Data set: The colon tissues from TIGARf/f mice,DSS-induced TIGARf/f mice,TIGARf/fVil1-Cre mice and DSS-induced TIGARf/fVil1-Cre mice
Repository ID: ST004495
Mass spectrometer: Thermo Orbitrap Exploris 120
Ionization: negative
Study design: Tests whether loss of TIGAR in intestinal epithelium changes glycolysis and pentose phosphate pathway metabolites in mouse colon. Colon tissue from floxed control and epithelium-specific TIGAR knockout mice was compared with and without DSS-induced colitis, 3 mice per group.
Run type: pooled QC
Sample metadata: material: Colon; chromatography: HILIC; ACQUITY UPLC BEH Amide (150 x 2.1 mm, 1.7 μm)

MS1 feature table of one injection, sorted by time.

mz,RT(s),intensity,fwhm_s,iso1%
811.563,156,3.3e4,14,-
983.504,156,2.7e4,8,-
854.531,156,2.4e4,7,-
953.528,156,2.3e4,5,-
894.547,156,1.6e5,13,48
928.522,156,1.6e5,17,59
1007.549,156,9.4e4,10,-
1023.523,156,7.6e4,13,-
423.274,156,5.2e4,8,38
488.271,156,4.8e4,8,-
956.557,156,4.0e4,9,-
486.318,156,2.0e4,4,-
815.518,157,2.3e5,12,-
846.616,157,8.9e4,22,-
897.520,157,5.0e4,13,-
460.241,157,4.5e4,4,-
397.244,157,4.3e4,3,-
1010.525,157,4.2e4,25,-
981.536,157,4.1e4,19,-
945.503,157,3.4e4,4,-
986.483,157,3.0e4,4,-
479.368,157,2.5e4,9,-
481.962,157,2.2e4,29,-
785.583,157,2.0e4,8,-
848.570,157,1.7e5,12,-
927.565,157,1.5e5,20,-
900.541,157,1.3e5,22,-
788.500,157,7.3e4,8,-
1009.568,157,5.9e4,11,-
917.611,157,5.9e4,7,-
490.242,157,4.3e4,8,-
1021.506,157,4.0e4,11,-
505.136,157,3.9e4,5,-
803.599,157,3.7e4,12,-
943.540,157,3.4e4,12,-
441.943,157,3.0e4,10,-
836.592,157,2.4e4,6,-
837.504,157,2.4e4,16,-
416.931,157,2.4e4,10,-
472.219,157,2.0e4,4,-
455.316,158,1.3e5,5,29
770.512,158,1.1e5,12,-
768.553,158,3.5e4,17,-
407.295,158,3.1e4,37,-
537.320,158,2.4e4,3,-
835.596,158,2.1e4,7,-
772.528,159,2.0e5,20,-
740.524,159,6.7e4,33,-
903.510,159,6.5e4,20,-
910.573,159,5.8e4,15,66
829.530,159,5.5e4,17,-
1013.502,159,4.9e4,18,-
1001.533,159,4.7e4,21,-
996.501,159,4.6e4,8,75
1011.528,159,3.5e4,17,76
900.494,159,3.3e4,11,-
910.520,159,3.1e4,15,77
421.343,159,2.9e4,26,-
441.239,159,2.9e4,6,-
1033.565,159,2.8e4,5,-
870.504,159,2.7e4,15,86
401.087,159,2.5e4,10,-
919.488,159,2.4e4,7,-
899.536,159,1.4e5,19,-
930.537,159,9.9e4,8,48
918.620,159,5.6e4,9,60
825.472,159,5.4e4,4,-
874.484,159,5.3e4,11,88
995.547,159,3.8e4,11,-
944.498,159,3.6e4,16,-
883.584,159,3.1e4,12,-
412.933,159,3.0e4,29,-
463.222,159,2.9e4,7,-
845.609,160,2.3e5,22,-
992.533,160,9.3e4,11,-
990.515,160,7.4e4,9,91
912.533,160,6.5e4,8,-
872.515,160,5.1e4,10,-
958.587,160,4.1e4,6,62
813.505,160,3.5e4,16,-
614.466,160,3.5e4,23,-
501.252,160,2.9e4,7,-
976.524,160,2.8e4,8,-
832.600,160,2.2e4,7,-
747.516,160,2.2e5,12,-
901.551,160,2.1e5,21,-
897.566,160,2.0e5,13,-
810.528,160,8.2e4,16,-
860.478,160,6.1e4,2,45
828.516,160,4.7e4,11,-
1000.524,160,4.6e4,20,-
514.349,160,3.6e4,25,-
890.506,160,2.7e4,10,-
469.296,160,2.7e4,4,-
440.320,160,2.2e4,7,-
789.506,161,1.9e5,23,-
980.585,161,1.3e5,19,-
974.562,161,1.2e5,19,-
862.479,161,7.6e4,4,36
983.552,161,5.7e4,11,-
838.480,161,5.6e4,2,-
982.538,161,3.8e4,13,-
834.462,161,3.7e4,2,-
977.536,161,3.5e4,13,-
895.582,161,3.1e4,5,-
987.486,161,2.3e4,9,-
795.531,162,1.9e5,20,50
801.580,162,1.8e5,19,-
993.540,162,9.2e4,13,96
978.569,162,8.2e4,11,56
423.251,162,5.0e4,4,-
913.540,162,3.6e4,11,-
995.495,162,3.4e4,14,-
1029.585,162,2.8e4,5,-
918.484,162,2.7e4,11,-
442.306,162,2.5e4,17,-
444.249,162,2.0e4,8,-
996.556,162,6.1e4,22,-
808.520,162,5.3e4,19,-
603.369,162,3.0e4,27,-
482.959,162,2.3e4,10,-
840.532,163,1.8e5,8,-
774.544,163,1.1e5,19,-
783.519,163,7.3e4,21,-
769.514,163,5.6e4,13,-
831.547,163,4.9e4,12,55
989.502,163,4.6e4,20,-
785.539,163,4.3e4,19,-
831.592,163,4.2e4,16,-
744.496,163,3.3e4,9,-
811.529,163,3.0e4,11,-
969.493,163,2.7e4,6,-
411.288,163,2.1e4,4,-
961.555,163,2.0e4,5,-
750.542,163,1.4e5,19,43
904.524,163,1.1e5,20,51
902.559,163,1.1e5,20,52
914.551,163,9.5e4,11,-
981.591,163,6.5e4,13,-
876.490,163,5.9e4,14,-
865.534,163,5.6e4,12,-
917.525,163,3.5e4,11,-
831.494,163,3.5e4,19,-
1024.581,163,3.5e4,7,-
975.516,163,3.3e4,10,-
927.514,163,3.2e4,16,-
465.306,163,2.9e4,54,-
833.508,163,2.4e4,11,-
528.304,163,2.3e4,10,-
393.171,163,2.0e4,4,-
749.531,164,1.6e5,19,-
807.519,164,7.7e4,27,-
876.542,164,6.9e4,17,48
470.323,164,6.8e4,38,-
877.499,164,6.7e4,19,-
972.549,164,6.0e4,19,-
784.518,164,5.9e4,20,-
805.531,164,5.6e4,12,59
886.519,164,4.2e4,14,68
999.518,164,3.1e4,5,-
915.508,164,2.9e4,16,-
925.502,164,2.9e4,3,-
984.556,164,2.8e4,12,-
963.485,164,2.7e4,11,-
849.474,164,2.5e4,13,-
872.471,164,2.3e4,8,-
787.490,164,2.3e4,5,-
914.504,164,2.2e4,5,-
804.573,165,1.5e5,17,44
874.530,165,1.1e5,19,-
965.506,165,4.1e4,7,-
851.487,165,3.8e4,12,-
1002.543,165,3.7e4,13,-
780.521,165,3.6e4,20,-
922.535,165,3.5e4,5,-
480.962,165,3.4e4,51,-
838.517,165,3.3e4,5,-
1023.577,165,2.9e4,5,-
771.528,165,1.9e5,14,-
445.114,165,1.6e5,4,27
878.507,165,6.2e4,18,-
830.534,165,5.7e4,15,-
850.565,165,5.4e4,4,-
519.320,165,4.4e4,3,-
721.501,165,3.3e4,10,-
1031.555,165,2.8e4,4,-
486.318,165,2.6e4,4,-
974.510,165,2.6e4,19,-
962.483,165,2.5e4,13,-
778.514,165,2.5e4,16,-
764.495,166,1.1e5,7,-
776.582,166,5.9e4,17,-
435.055,166,3.0e4,26,-
970.493,166,2.8e4,5,-
958.540,166,2.3e4,11,-
853.489,166,2.3e4,8,-
766.509,166,1.6e5,12,-
398.958,166,1.2e5,57,-
875.537,166,1.1e5,17,-
777.547,166,1.1e5,13,-
447.134,166,8.9e4,4,-
804.519,166,7.2e4,16,-
400.955,166,7.2e4,55,-
437.304,166,5.6e4,3,-
968.522,166,4.5e4,10,-
884.559,166,4.3e4,13,-
761.532,166,4.0e4,32,-
401.957,166,3.4e4,34,-
486.004,166,2.9e4,5,-
983.602,166,2.6e4,5,-
765.503,167,2.0e5,20,-
873.519,167,7.5e4,17,-
720.497,167,7.4e4,10,-
848.517,167,4.8e4,14,-
1022.521,167,4.1e4,5,-
946.526,167,4.1e4,30,50
967.523,167,3.7e4,19,-
966.516,167,3.5e4,14,-
847.507,167,3.3e4,13,-
716.523,167,3.1e4,10,-
763.491,167,2.9e4,7,-
434.926,167,2.1e4,7,-
1030.547,167,2.0e4,3,-
393.962,168,1.6e5,62,-
402.954,168,5.7e4,57,-
435.288,168,5.6e4,4,-
775.557,168,3.4e4,16,-
971.495,168,2.8e4,7,-
757.505,168,2.0e4,8,-
776.542,168,2.2e5,11,-
760.517,168,6.5e4,8,-
759.523,168,4.2e4,20,-
952.550,168,3.9e4,8,-
964.499,168,3.2e4,16,-
985.514,168,2.2e4,5,-
732.496,168,2.0e4,7,-
767.516,169,1.2e5,18,60
954.568,169,5.3e4,14,-
738.480,169,5.1e4,6,66
778.555,169,4.8e4,17,-
484.957,169,4.1e4,43,-
970.536,169,2.9e4,8,-
856.507,169,2.6e4,11,-
752.498,169,2.5e4,3,-
880.509,169,2.5e4,17,-
1007.602,169,2.4e4,4,-
694.481,169,2.4e4,8,-
490.293,169,2.3e4,4,-
464.015,169,2.3e4,4,-
779.519,169,4.6e4,18,-
849.520,169,2.9e4,7,-
445.297,169,2.1e4,8,-
426.308,169,2.0e4,5,-
745.514,170,8.7e4,10,-
850.480,170,4.0e4,9,-
936.580,171,5.2e4,3,-
491.290,171,2.7e4,2,-
740.489,171,2.6e4,13,-
975.516,171,2.1e4,5,-
724.525,171,8.4e4,19,-
915.549,171,6.5e4,5,79
441.253,171,2.9e4,29,-
779.560,171,2.6e4,14,-
895.554,172,6.7e4,5,-
888.532,172,5.0e4,11,52
409.273,172,2.1e5,4,25
764.539,172,1.8e5,13,31
483.091,172,1.6e5,5,31
486.065,172,1.1e5,4,27
741.508,172,4.7e4,16,38
459.046,172,4.3e4,4,-
944.637,172,3.4e4,3,-
996.504,172,3.3e4,4,-
565.094,172,2.8e4,5,-
837.505,172,2.4e4,12,-
499.057,172,2.4e4,3,-
469.029,172,2.4e4,13,-
593.353,173,7.3e4,5,36
760.491,173,5.8e4,8,33
582.999,173,5.3e4,5,-
832.566,173,3.8e4,5,-
541.972,173,3.6e4,16,-
725.530,173,3.4e4,13,-
919.579,173,2.9e4,4,-
547.989,173,2.9e4,12,-
928.623,173,2.0e4,7,-
848.581,174,2.0e5,5,-
916.608,174,1.5e5,4,52
514.375,174,1.3e5,5,-
514.364,174,1.0e5,4,-
511.400,174,4.6e4,7,-
576.315,174,3.0e4,10,-
401.898,174,2.3e4,11,-
914.598,174,9.3e4,2,70
621.001,174,3.1e4,34,-
852.562,174,2.8e4,2,-
804.613,174,2.8e4,22,-
488.975,174,2.2e4,7,-
882.535,174,2.0e4,4,-
918.620,175,5.9e4,5,39
465.986,175,5.8e4,43,-
912.532,175,3.3e4,3,-
852.490,175,2.8e4,13,-
445.113,175,2.8e4,6,-
523.021,175,2.2e4,8,-
523.412,175,2.1e4,5,-
464.015,175,2.1e4,3,-
563.964,175,2.0e4,7,-
822.567,175,1.6e5,7,-
736.492,175,1.3e5,9,41
906.585,175,9.2e4,4,59
876.608,175,8.6e4,5,65
807.563,175,6.5e4,4,-
700.528,175,5.4e4,15,54
743.523,175,4.9e4,27,-
957.545,175,3.4e4,21,-
698.512,175,3.4e4,14,-
396.937,175,2.9e4,46,-
615.318,175,2.2e4,7,-
847.625,175,2.0e4,10,-
893.563,176,1.5e5,4,-
948.544,176,5.0e4,6,-
556.294,176,3.9e4,9,-
483.959,176,3.2e4,61,-
534.221,176,3.1e4,3,-
886.563,176,3.1e4,5,80
873.570,177,1.7e5,19,52
476.259,177,1.4e5,10,25
972.596,177,1.3e5,4,39
895.579,177,1.2e5,5,-
970.580,177,1.0e5,4,61
489.263,177,8.0e4,9,-
875.588,177,7.9e4,5,-
974.614,177,7.5e4,5,-
866.542,177,7.4e4,6,-
739.514,177,7.1e4,15,-
736.517,177,6.6e4,7,-
558.265,177,5.0e4,9,-
810.566,177,4.8e4,6,-
571.265,177,4.1e4,11,-
976.625,177,3.1e4,3,-
481.961,177,2.7e4,16,-
716.522,177,2.3e4,3,-
465.283,177,2.3e4,8,-
590.229,177,2.1e4,5,-
478.987,177,2.0e4,11,-
891.548,177,1.5e5,4,48
549.274,177,9.5e4,10,36
631.278,177,5.2e4,9,-
581.189,177,4.3e4,3,-
835.597,177,4.2e4,3,57
492.236,177,3.1e4,5,-
465.218,177,3.0e4,6,-
477.942,177,2.5e4,36,-
850.591,178,2.3e5,4,-
934.617,178,5.2e4,4,-
897.596,178,4.3e4,4,-
833.575,178,3.3e4,10,-
932.599,178,2.7e4,7,-
920.637,178,2.1e4,5,-
449.243,178,1.1e5,10,-
951.563,178,1.0e5,5,-
954.539,178,8.2e4,4,-
853.569,178,7.7e4,4,-
964.566,178,7.5e4,5,-
1044.558,178,5.7e4,5,99
956.557,178,5.4e4,5,-
1032.610,178,3.8e4,7,-
949.543,179,1.6e5,4,57
1028.584,179,1.3e5,4,60
1022.567,179,1.2e5,4,77
952.522,179,1.2e5,4,61
922.532,179,9.6e4,2,77
962.554,179,9.5e4,4,51
925.507,179,7.1e4,4,93
450.246,179,6.5e4,9,-
1040.534,179,6.2e4,4,-
966.584,179,4.3e4,6,-
484.182,179,3.5e4,8,-
428.265,179,3.5e4,9,-
417.228,179,2.9e4,15,-
512.379,179,2.6e4,5,-
432.951,179,2.4e4,9,-
727.548,179,2.4e4,17,-
459.915,179,2.0e4,16,-
476.280,180,1.5e5,14,-
402.179,180,1.4e5,7,26
854.586,180,1.3e5,5,67
865.535,180,1.1e5,5,-
555.292,180,1.1e5,9,-
1041.537,180,9.5e4,4,98
740.525,180,8.6e4,14,-
497.334,180,8.6e4,5,31
537.341,180,7.1e4,6,43
944.562,180,7.1e4,3,-
838.516,180,5.2e4,2,-
908.600,180,4.9e4,4,-
444.228,180,4.6e4,8,-
881.518,180,4.5e4,35,-
707.471,180,4.0e4,20,-
